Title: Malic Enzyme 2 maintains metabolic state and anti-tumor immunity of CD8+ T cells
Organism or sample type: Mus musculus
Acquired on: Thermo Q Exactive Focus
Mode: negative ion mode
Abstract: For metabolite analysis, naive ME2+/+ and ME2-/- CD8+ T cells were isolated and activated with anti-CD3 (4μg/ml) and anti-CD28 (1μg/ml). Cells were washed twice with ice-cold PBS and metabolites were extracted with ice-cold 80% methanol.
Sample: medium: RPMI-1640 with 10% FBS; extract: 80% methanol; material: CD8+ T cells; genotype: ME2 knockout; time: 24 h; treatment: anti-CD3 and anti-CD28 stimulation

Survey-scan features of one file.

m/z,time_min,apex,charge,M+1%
209.005,15.28,5.3e6,1,8
615.996,15.28,3.9e6,1,11
709.980,15.28,3.9e6,1,22
750.982,15.28,3.4e6,-,-
791.983,15.28,3.2e6,-,-
821.506,15.28,3.2e6,-,-
903.509,15.28,2.8e6,2,149
627.977,15.28,2.5e6,-,-
755.997,15.28,2.4e6,2,49
387.027,15.30,2.7e8,1,11
469.031,15.30,1.9e8,1,14
551.034,15.30,1.5e8,1,16
633.037,15.30,1.0e8,1,19
715.040,15.30,8.0e7,1,20
797.043,15.30,4.0e7,1,26
656.998,15.30,2.8e7,1,19
821.004,15.30,2.5e7,-,-
879.046,15.30,2.3e7,1,27
903.007,15.30,1.6e7,1,26
961.049,15.30,1.1e7,1,27
701.024,15.30,7.5e6,-,-
697.999,15.30,6.6e6,2,46
891.027,15.30,5.6e6,1,18
768.022,15.30,5.2e6,-,-
926.969,15.30,4.7e6,1,25
70.338,15.30,4.5e6,-,-
783.027,15.30,4.4e6,-,-
79.449,15.30,3.4e6,-,-
838.044,15.30,3.2e6,-,-
944.009,15.30,3.0e6,2,57
780.504,15.30,2.8e6,2,48
809.525,15.30,2.6e6,-,-
891.528,15.30,2.6e6,-,-
832.985,15.30,2.5e6,2,62
575.998,15.32,4.2e6,-,-
99.006,15.34,8.0e6,-,-
696.990,15.34,4.6e6,-,-
345.016,15.36,2.8e7,1,11
410.988,15.36,1.9e7,-,-
492.992,15.36,1.7e7,-,-
